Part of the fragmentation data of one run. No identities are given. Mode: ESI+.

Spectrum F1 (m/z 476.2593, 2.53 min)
<mzs>112.0863 130.0974 139.0506 147.0745 148.0887 168.1149 212.1411 226.1289 244.1329 270.1212 271.1480 323.1682 341.1851 410.7260 454.2476 467.2125 467.7455 476.2576</mzs>
<intensities>0.19 0.23 0.13 0.13 0.12 0.15 0.18 0.13 0.31 0.13 0.17 0.12 0.37 0.15 0.16 0.13 0.21 1.00</intensities>

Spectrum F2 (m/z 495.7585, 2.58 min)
<mzs>116.0744 127.0870 155.0809 156.0875 159.0794 161.0613 195.1129 199.1045 226.1188 244.1314 310.1661 318.6560 346.1884 418.7238 419.2230 419.7243 454.2410 467.2470</mzs>
<intensities>0.15 1.00 0.95 0.31 0.18 0.16 0.15 0.17 0.15 0.18 0.25 0.16 0.16 0.30 0.23 0.32 0.19 0.17</intensities>

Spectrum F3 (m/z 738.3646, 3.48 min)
<mzs>57.0799 84.0846 101.0684 175.0751 195.1135 225.1406 309.1399 318.1736 318.2055 355.1782 384.0228 398.2106 439.2171 472.7503 609.3294 612.7200 620.7173 738.3650</mzs>
<intensities>0.18 0.18 0.17 0.17 0.18 0.18 0.18 0.18 0.19 0.21 0.18 0.19 0.17 0.21 0.24 0.20 0.20 1.00</intensities>

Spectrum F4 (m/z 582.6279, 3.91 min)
<mzs>110.0705 120.0792 136.0799 169.1309 188.9348 197.1306 217.1376 226.1109 229.1534 248.1419 263.1383 264.1394 318.1485 326.1962 379.1763 395.2040 498.2488 526.2402</mzs>
<intensities>0.38 0.19 0.22 0.23 0.19 0.28 0.28 0.19 0.27 0.19 1.00 0.24 0.19 0.21 0.19 0.27 0.19 0.21</intensities>

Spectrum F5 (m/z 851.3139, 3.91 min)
<mzs>173.0947 203.9694 229.1547 229.1967 242.9741 245.0764 358.1119 374.2146 429.2503 456.1667 540.2081 652.2955 784.4003 785.3350 804.3120 805.8271 807.9773 844.3180</mzs>
<intensities>0.10 0.10 1.00 0.17 0.12 0.10 0.11 0.10 0.09 0.10 0.10 0.11 0.09 0.11 0.15 0.14 0.13 0.10</intensities>

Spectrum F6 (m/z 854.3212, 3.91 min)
<mzs>110.0695 187.1064 229.1530 229.1782 230.1552 410.1877 421.2362 438.2757 454.2072 579.2852 698.2589 802.8352 808.0060 834.2972 851.1477 851.8105 852.3057 854.3167</mzs>
<intensities>0.12 0.23 1.00 0.10 0.20 0.12 0.14 0.11 0.12 0.12 0.11 0.12 0.14 0.11 0.12 0.11 0.16 0.14</intensities>

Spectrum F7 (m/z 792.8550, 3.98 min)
<mzs>175.0172 229.1548 230.1579 258.1104 263.1389 287.9676 411.1508 427.7321 451.2720 454.1855 502.2239 559.2349 583.2330 673.0975 698.2542 699.2634 771.3440 776.3486</mzs>
<intensities>0.05 1.00 0.14 0.05 0.07 0.05 0.05 0.05 0.05 0.08 0.05 0.05 0.12 0.05 0.06 0.06 0.05 0.05</intensities>

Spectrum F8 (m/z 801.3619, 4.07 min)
<mzs>155.0832 226.1190 229.1525 230.1571 237.1194 259.0975 279.1313 378.1591 567.2866 582.7259 584.2336 615.2330 675.2602 699.2604 774.3199 792.8974 798.2957 798.5104</mzs>
<intensities>0.05 0.08 1.00 0.27 0.05 0.05 0.11 0.05 0.05 0.05 0.06 0.05 0.07 0.12 0.07 0.05 0.06 0.05</intensities>

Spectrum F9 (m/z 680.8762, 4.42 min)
<mzs>115.0891 142.9595 171.0972 187.1101 211.1433 217.0818 229.1537 230.1570 269.1614 316.1492 375.1652 431.2668 444.1970 474.2382 476.2967 496.7238 542.2200 654.6639</mzs>
<intensities>0.10 0.10 0.10 0.10 0.11 0.12 1.00 0.23 0.11 0.10 0.12 0.12 0.11 0.11 0.10 0.11 0.11 0.10</intensities>

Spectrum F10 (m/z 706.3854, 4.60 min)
<mzs>129.1019 171.1475 175.1061 176.1034 189.0701 190.0871 199.1468 203.1232 296.1967 306.1461 308.1462 405.2148 583.3255 584.3274 619.9500 622.3926 631.3101 632.3234</mzs>
<intensities>0.20 0.17 1.00 0.21 0.18 0.14 0.19 0.13 0.16 0.73 0.18 0.19 0.25 0.15 0.14 0.15 0.36 0.30</intensities>

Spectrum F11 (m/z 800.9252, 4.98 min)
<mzs>172.0528 217.0829 229.1540 230.1568 356.7119 373.1476 407.2620 411.2674 458.2457 459.2411 481.7742 486.2378 487.2357 507.0286 584.8581 630.8265 669.3362 671.3602</mzs>
<intensities>0.19 0.18 1.00 0.61 0.17 0.27 0.18 0.16 0.19 0.20 0.17 0.18 0.34 0.16 0.18 0.20 0.16 0.17</intensities>

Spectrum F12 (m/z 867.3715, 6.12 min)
<mzs>144.0645 200.1380 271.1252 389.1861 399.0877 429.0364 439.4379 453.1676 454.1702 455.1648 456.0396 456.1768 469.3074 496.7859 508.1082 530.8607 558.2323 681.5615</mzs>
<intensities>0.03 0.04 0.03 0.04 0.03 0.03 0.05 1.00 0.19 0.15 0.03 0.05 0.03 0.03 0.03 0.03 0.03 0.03</intensities>

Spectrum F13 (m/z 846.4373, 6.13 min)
<mzs>119.0863 120.0790 135.0816 142.8193 173.1210 229.1281 279.3201 415.2085 430.1819 432.2211 434.2527 437.1922 438.1907 438.2185 502.7988 555.0899 640.9024 658.1578</mzs>
<intensities>0.12 0.14 0.11 0.11 0.13 0.11 0.11 0.12 0.14 0.11 0.12 1.00 0.11 0.17 0.11 0.11 0.11 0.11</intensities>

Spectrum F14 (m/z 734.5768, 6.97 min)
<mzs>158.0209 168.0431 184.0733 184.1063 185.0753 229.0293 343.1589 367.2990 403.9920 449.2398 473.0192 486.2784 496.3394 509.2614 542.2026 544.3311 621.0503 734.5674</mzs>
<intensities>0.11 0.10 1.00 0.11 0.10 0.10 0.12 0.11 0.12 0.11 0.10 0.10 0.09 0.09 0.10 0.10 0.12 0.11</intensities>

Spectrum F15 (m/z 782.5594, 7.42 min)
<mzs>95.0902 135.1151 184.0737 264.2693 266.2572 284.1618 318.3262 339.2881 340.2958 345.0022 358.8594 387.9598 396.9345 420.0096 512.2394 529.9678 546.3480 725.4862</mzs>
<intensities>0.17 0.15 1.00 0.14 0.13 0.13 0.13 0.13 0.13 0.13 0.12 0.19 0.13 0.14 0.13 0.13 0.13 0.12</intensities>

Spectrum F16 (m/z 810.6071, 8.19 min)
<mzs>82.9493 110.0238 120.9630 143.0120 184.0730 185.0714 207.9963 264.2629 332.7583 444.2729 492.8376 509.2744 537.3113 602.3575 625.5000 626.5386 677.1891 773.5438</mzs>
<intensities>0.05 0.06 0.06 0.06 1.00 0.07 0.19 0.06 0.07 0.06 0.05 0.06 0.06 0.05 0.08 0.05 0.05 0.06</intensities>

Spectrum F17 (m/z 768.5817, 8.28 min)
<mzs>80.9484 98.9849 109.0958 120.9411 120.9652 124.8704 164.0113 183.9383 184.0733 185.0763 195.0026 261.1601 340.8830 399.0563 441.0358 577.5154 597.4933 702.9904</mzs>
<intensities>0.08 0.12 0.07 0.07 0.08 0.07 0.06 0.07 1.00 0.06 0.12 0.07 0.08 0.06 0.07 0.10 0.06 0.07</intensities>

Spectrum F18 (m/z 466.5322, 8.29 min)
<mzs>81.0734 98.8742 98.9839 105.0682 134.9996 135.1104 155.0112 155.0313 156.0105 183.0414 201.0813 214.2543 238.2075 239.1780 324.2625 339.2851 340.2928 466.5387</mzs>
<intensities>0.12 0.11 0.22 0.12 0.11 0.15 0.18 0.15 0.12 0.25 0.11 0.12 0.15 0.11 0.12 0.25 0.27 1.00</intensities>

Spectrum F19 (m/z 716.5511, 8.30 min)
<mzs>133.9829 136.0085 174.8701 177.1064 184.0741 184.8884 186.0715 202.9857 312.0338 320.9562 339.2896 340.2885 360.1258 373.2006 422.9644 479.2083 518.2588 577.5317</mzs>
<intensities>0.17 0.15 0.16 0.13 1.00 0.10 0.21 0.14 0.12 0.15 0.13 0.13 0.10 0.12 0.10 0.11 0.10 0.16</intensities>

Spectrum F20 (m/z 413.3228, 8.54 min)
<mzs>90.9757 107.0827 119.0530 119.0877 121.0984 123.9589 145.0970 146.9852 154.0254 184.8909 283.1337 309.1502 345.2012 349.2128 357.2340 378.7739 397.1598 413.3207</mzs>
<intensities>0.13 0.17 0.10 0.15 0.13 0.16 0.09 0.11 0.13 0.08 0.13 0.09 0.08 0.08 0.11 0.10 0.12 1.00</intensities>

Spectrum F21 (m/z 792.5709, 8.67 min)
<mzs>49.9791 95.0876 97.1012 146.9830 184.0731 185.0783 337.2845 339.2818 340.2861 341.3090 439.3090 463.3493 603.5316 605.5496 606.5513 607.5490 788.6254 789.6232</mzs>
<intensities>0.06 0.10 0.06 0.11 1.00 0.11 0.06 0.13 0.06 0.14 0.05 0.05 0.06 0.80 0.41 0.07 0.06 0.06</intensities>

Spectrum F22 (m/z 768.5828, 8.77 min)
<mzs>137.1341 139.1538 178.0388 184.0730 226.9549 258.1330 292.0980 301.9923 307.3008 313.2692 314.2817 331.2876 415.9495 437.8810 577.5067 610.1740 628.5563 730.2242</mzs>
<intensities>0.08 0.07 0.07 1.00 0.07 0.08 0.10 0.07 0.07 0.07 0.07 0.07 0.07 0.07 0.14 0.07 0.09 0.09</intensities>

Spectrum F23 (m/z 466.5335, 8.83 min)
<mzs>78.0978 140.0675 149.0216 155.0065 170.9700 176.0629 207.0388 208.0726 214.2528 242.2820 282.9734 319.2312 341.3013 360.9410 421.2816 451.3694 462.7333 466.5359</mzs>
<intensities>0.07 0.06 0.06 0.06 0.05 0.07 0.05 0.06 0.07 0.08 0.05 0.06 0.07 0.05 0.06 0.05 0.08 1.00</intensities>

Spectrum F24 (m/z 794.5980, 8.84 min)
<mzs>95.0902 95.1134 146.9814 184.0728 185.0758 186.0769 195.0006 195.0192 195.1691 265.2483 296.1344 301.9508 339.2825 340.2934 587.5475 605.5496 606.5508 607.5526</mzs>
<intensities>0.12 0.13 0.15 1.00 0.20 0.13 0.14 0.11 0.11 0.15 0.11 0.11 0.17 0.16 0.14 0.60 0.61 0.28</intensities>

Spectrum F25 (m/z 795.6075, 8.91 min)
<mzs>86.0943 100.9665 122.1003 146.9827 165.0056 184.0735 185.0773 195.0041 265.2460 339.2910 603.5215 604.5316 606.5544 733.5120 735.5350 736.5340 738.5078 795.6111</mzs>
<intensities>0.09 0.09 0.08 0.12 0.10 1.00 0.18 0.17 0.12 0.12 0.12 0.09 0.17 0.13 0.21 0.15 0.11 0.13</intensities>

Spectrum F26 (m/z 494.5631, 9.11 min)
<mzs>96.9192 97.0699 116.9994 175.0332 176.0617 184.8899 191.1467 201.9591 228.0915 279.1710 295.9842 309.1158 314.9872 323.8512 449.2438 460.3336 480.7111 494.5580</mzs>
<intensities>0.10 0.10 0.11 0.09 0.23 0.11 0.10 0.10 0.10 0.09 0.10 0.11 0.09 0.14 0.11 0.11 0.10 1.00</intensities>

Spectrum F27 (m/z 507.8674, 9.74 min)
<mzs>124.0766 144.0744 147.0121 155.0959 176.0632 184.8914 218.0775 233.0241 283.1880 302.8190 320.8606 365.9251 392.1535 429.2763 463.3972 475.3223 492.4368 492.5735</mzs>
<intensities>0.55 0.74 0.65 0.66 1.00 0.68 0.69 0.64 0.57 0.54 0.60 0.70 0.62 0.79 0.75 0.70 0.57 0.70</intensities>

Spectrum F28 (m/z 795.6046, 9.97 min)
<mzs>86.0973 146.9839 164.9957 184.0727 185.0761 195.0023 200.9541 201.1599 260.9411 270.9710 462.6727 552.7921 587.5242 594.7014 605.5643 606.5438 752.9642 792.6166</mzs>
<intensities>0.20 0.23 0.10 1.00 0.14 0.29 0.09 0.10 0.09 0.11 0.10 0.09 0.12 0.10 0.12 0.13 0.10 0.09</intensities>

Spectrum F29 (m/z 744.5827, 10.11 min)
<mzs>86.0999 101.0585 121.1052 184.0747 185.0729 195.0002 217.0364 233.1783 256.8158 258.8139 300.9984 310.3508 575.2600 605.5511 606.5520 625.3824 742.5563 744.5779</mzs>
<intensities>0.10 0.09 0.10 1.00 0.14 0.08 0.11 0.11 0.10 0.12 0.10 0.08 0.09 0.47 0.15 0.09 0.09 0.10</intensities>

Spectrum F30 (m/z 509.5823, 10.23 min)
<mzs>80.9466 90.9760 131.0109 162.0559 173.1006 183.0419 242.2826 242.8386 251.1455 256.2820 269.3091 281.0712 315.1993 408.4156 480.5421 492.5508 508.0380 509.5879</mzs>
<intensities>0.41 0.35 0.36 0.34 0.39 0.36 0.57 0.38 0.41 0.38 0.40 0.41 0.38 0.39 0.53 0.36 0.41 1.00</intensities>

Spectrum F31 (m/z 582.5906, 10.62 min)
<mzs>104.0094 126.1376 206.8903 221.2712 224.2232 227.1978 254.2495 281.2961 282.2787 282.3234 283.2833 293.2035 299.3068 300.3063 336.9892 384.8614 538.5242 579.6646</mzs>
<intensities>0.16 0.14 0.14 0.18 0.15 0.15 0.27 0.29 1.00 0.14 0.70 0.14 0.51 0.26 0.14 0.14 0.15 0.17</intensities>

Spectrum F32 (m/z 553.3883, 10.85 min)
<mzs>80.9553 140.1075 142.8312 226.9458 254.2764 263.1960 311.0477 313.1809 314.1832 315.1826 354.2180 371.1640 487.1695 509.4085 550.5622 550.6260 551.6293 553.3857</mzs>
<intensities>0.05 0.06 0.04 0.05 0.04 0.12 0.04 1.00 0.16 0.10 0.05 0.05 0.04 0.04 0.04 0.15 0.10 0.39</intensities>

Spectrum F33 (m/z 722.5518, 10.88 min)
<mzs>111.1210 117.0927 161.9200 226.9500 232.9290 233.1748 273.1057 284.2754 295.8857 309.8286 371.1561 423.2665 471.3463 485.4157 545.7157 552.7971 608.8875 722.5499</mzs>
<intensities>0.10 0.11 0.11 0.10 0.10 0.10 0.10 0.10 0.11 0.10 0.11 0.10 0.15 0.13 0.10 0.10 0.10 1.00</intensities>

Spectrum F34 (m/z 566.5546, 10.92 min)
<mzs>173.0899 190.0188 216.9219 226.9527 252.2655 264.2693 265.2730 281.3018 282.2800 283.2822 299.3030 300.3126 310.3097 327.3371 451.9022 530.5327 548.5370 549.5411</mzs>
<intensities>0.09 0.09 0.09 0.17 0.23 1.00 0.28 0.12 0.18 0.21 0.44 0.10 0.19 0.21 0.09 0.13 0.30 0.19</intensities>

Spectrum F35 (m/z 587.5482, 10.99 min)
<mzs>82.8987 105.0031 162.0513 185.0157 216.9218 226.9514 233.0277 284.0248 319.0044 328.8971 368.8436 383.8482 386.0519 447.3415 469.4978 492.7719 508.8891 587.5469</mzs>
<intensities>0.07 0.06 0.08 0.07 0.13 0.14 0.15 0.07 0.06 0.09 0.07 0.09 0.07 0.06 0.08 0.07 0.08 1.00</intensities>

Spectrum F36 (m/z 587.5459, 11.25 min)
<mzs>133.0823 134.0193 158.9613 179.1890 206.8920 216.9247 227.1224 242.0517 243.9357 244.0723 248.8784 279.0576 284.8201 300.3051 313.8305 403.1884 403.2603 587.5472</mzs>
<intensities>0.09 0.10 0.10 0.09 0.16 0.19 0.09 0.09 0.09 0.11 0.10 0.09 0.11 0.09 0.09 0.10 0.09 1.00</intensities>

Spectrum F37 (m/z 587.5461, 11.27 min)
<mzs>92.9853 120.9959 158.9622 162.9976 170.9755 175.0308 187.9884 190.9189 208.8929 216.9175 235.0491 255.0669 274.9888 278.9920 307.9848 322.8613 585.3696 587.5478</mzs>
<intensities>0.13 0.12 0.12 0.10 0.11 0.11 0.10 0.09 0.11 0.18 0.13 0.10 0.09 0.10 0.11 0.10 0.10 1.00</intensities>

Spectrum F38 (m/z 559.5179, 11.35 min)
<mzs>87.9759 90.9810 126.0660 151.0181 162.0502 176.0643 185.8898 187.0598 198.8633 208.8906 212.0396 214.0390 216.9220 225.0840 226.9540 234.8871 263.9784 559.5132</mzs>
<intensities>0.11 0.15 0.11 0.10 0.11 0.11 0.10 0.10 0.15 0.16 0.10 0.11 0.14 0.10 0.11 0.11 0.10 1.00</intensities>

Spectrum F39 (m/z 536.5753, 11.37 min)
<mzs>149.0456 167.0569 207.0331 225.0463 239.0878 262.2565 281.2975 282.2779 283.2821 284.2941 299.0619 300.0633 301.0565 344.9718 359.0246 415.0389 416.0377 536.5753</mzs>
<intensities>0.11 0.10 0.09 0.08 0.06 0.08 0.06 0.26 0.08 0.16 0.49 0.14 0.16 0.16 0.15 0.10 0.11 1.00</intensities>

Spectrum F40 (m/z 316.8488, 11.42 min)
<mzs>124.0834 149.0561 178.1190 190.8972 211.1124 213.1185 214.1299 228.1311 238.1193 238.1439 243.1363 245.7751 248.1900 256.1218 258.1562 299.1500 315.1771 315.2843</mzs>
<intensities>0.48 0.53 0.51 0.40 0.97 0.51 0.43 0.40 0.47 0.68 0.52 0.63 0.44 1.00 0.64 0.36 0.88 0.55</intensities>

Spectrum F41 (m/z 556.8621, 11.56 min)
<mzs>87.0436 89.0675 90.0703 122.9635 158.9624 162.0576 196.8734 216.9241 222.9697 226.9516 227.9574 233.0258 269.1337 304.8470 356.1211 370.7448 433.1663 499.3899</mzs>
<intensities>0.32 0.31 0.29 0.27 0.46 0.28 0.25 1.00 0.28 0.87 0.29 0.26 0.31 0.25 0.27 0.28 0.27 0.27</intensities>

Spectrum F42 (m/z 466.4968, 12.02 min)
<mzs>90.9787 103.9589 135.0047 149.1119 161.0189 213.0201 214.1240 216.9137 224.2296 228.2632 242.2448 242.2785 326.3394 350.1733 432.1813 441.2123 463.9886 466.4980</mzs>
<intensities>0.09 0.12 0.10 0.12 0.10 0.09 0.11 0.09 0.10 0.11 0.14 0.11 0.13 0.10 0.10 0.10 0.12 1.00</intensities>

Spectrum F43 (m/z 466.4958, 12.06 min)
<mzs>88.0779 100.0774 131.0489 135.0037 143.1304 147.0236 148.9363 175.1563 215.2180 228.2342 239.1805 239.2420 242.2465 270.2788 313.2034 463.5236 464.5174 466.4958</mzs>
<intensities>0.11 0.10 0.09 0.15 0.12 0.10 0.09 0.09 0.09 0.12 0.10 0.09 0.44 0.11 0.09 0.10 0.11 1.00</intensities>

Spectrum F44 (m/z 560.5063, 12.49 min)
<mzs>120.9874 148.0112 162.9997 169.9946 177.0725 198.1526 206.8993 216.9959 218.9300 226.9526 237.0714 242.9287 253.9288 271.1131 307.0440 311.8908 395.0844 560.5049</mzs>
<intensities>0.14 0.17 0.33 0.14 0.13 0.19 0.12 0.12 0.13 0.13 0.14 0.14 0.13 0.13 0.14 0.13 0.13 1.00</intensities>

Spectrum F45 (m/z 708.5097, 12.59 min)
<mzs>90.9821 135.0035 139.0767 200.9660 216.9224 226.9544 230.1317 302.7947 495.2658 496.2706 551.3304 551.3801 552.3325 607.3897 608.3844 663.4471 664.4568 687.4608</mzs>
<intensities>0.14 0.12 0.14 0.14 0.18 0.13 0.13 0.13 0.46 0.23 1.00 0.16 0.33 0.51 0.39 0.47 0.30 0.12</intensities>

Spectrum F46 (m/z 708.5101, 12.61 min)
<mzs>109.0978 216.9209 217.0158 233.0294 439.2023 495.2655 496.2697 551.3273 551.3762 551.4127 552.3331 553.3362 607.3909 608.3959 609.4014 643.5347 663.4542 664.4578</mzs>
<intensities>0.10 0.14 0.10 0.12 0.15 0.38 0.20 1.00 0.12 0.13 0.49 0.11 0.62 0.14 0.11 0.12 0.86 0.34</intensities>

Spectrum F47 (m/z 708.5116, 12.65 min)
<mzs>300.9609 301.0126 331.9388 439.2064 440.2045 495.2644 496.2697 496.3665 515.8506 551.3273 552.3323 553.3267 607.3891 608.3943 609.4042 663.4528 664.4560 665.4631</mzs>
<intensities>0.06 0.07 0.09 0.11 0.06 0.55 0.26 0.07 0.06 0.92 0.36 0.14 0.92 0.64 0.07 1.00 0.50 0.30</intensities>

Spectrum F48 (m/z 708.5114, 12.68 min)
<mzs>200.9604 216.9255 363.1733 386.1418 439.2104 440.2109 495.2635 496.2714 551.3272 552.3300 553.3366 607.3915 608.3917 609.5013 610.4069 663.4521 664.4571 665.4616</mzs>
<intensities>0.05 0.04 0.05 0.04 0.08 0.05 0.52 0.24 0.79 0.30 0.07 1.00 0.36 0.05 0.04 0.81 0.34 0.11</intensities>

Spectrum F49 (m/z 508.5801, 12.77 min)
<mzs>87.9787 89.0616 90.9778 97.1053 136.0411 158.9644 219.1650 226.9373 244.9184 252.8810 254.2448 257.2973 270.3105 281.2890 296.3299 359.1688 395.9258 508.5757</mzs>
<intensities>0.11 0.13 0.27 0.13 0.11 0.13 0.11 0.12 0.11 0.12 0.11 0.12 0.12 0.11 0.12 0.12 0.11 1.00</intensities>

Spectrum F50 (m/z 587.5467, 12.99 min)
<mzs>90.9796 104.0052 162.0518 176.9742 180.8963 192.0409 216.9209 226.9451 226.9939 233.0229 285.2889 300.3124 305.9364 355.1523 387.9677 393.0625 473.3474 587.5474</mzs>
<intensities>0.17 0.14 0.13 0.13 0.16 0.14 0.27 0.23 0.23 0.12 0.12 0.15 0.12 0.12 0.12 0.13 0.13 1.00</intensities>

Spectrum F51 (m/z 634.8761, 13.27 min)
<mzs>143.1119 158.9626 159.9709 205.1213 226.9524 247.0976 252.8871 294.9522 305.8636 308.8887 366.7695 400.1135 432.7963 432.9121 450.8632 480.2188 495.2813 495.4539</mzs>
<intensities>0.13 0.26 0.09 0.14 1.00 0.14 0.13 0.14 0.12 0.09 0.09 0.10 0.10 0.10 0.14 0.13 0.10 0.09</intensities>

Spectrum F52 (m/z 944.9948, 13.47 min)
<mzs>168.0351 248.0452 274.9520 288.9199 357.1518 360.1786 508.2385 543.1235 592.5471 605.6028 659.2047 703.4066 764.5412 790.4033 790.7499 820.4722 861.5500 945.0027</mzs>
<intensities>0.43 0.49 0.40 0.35 0.38 0.46 0.47 0.35 0.48 0.31 0.32 0.39 0.44 0.38 0.34 0.48 0.31 1.00</intensities>

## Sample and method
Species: Homo sapiens
Instrument: maXis
Run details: method: C18 reversed-phase, positive ESI, maXis qTOF; material: sputum
Dataset: Cross Sectional CF Sputum Samples
Repository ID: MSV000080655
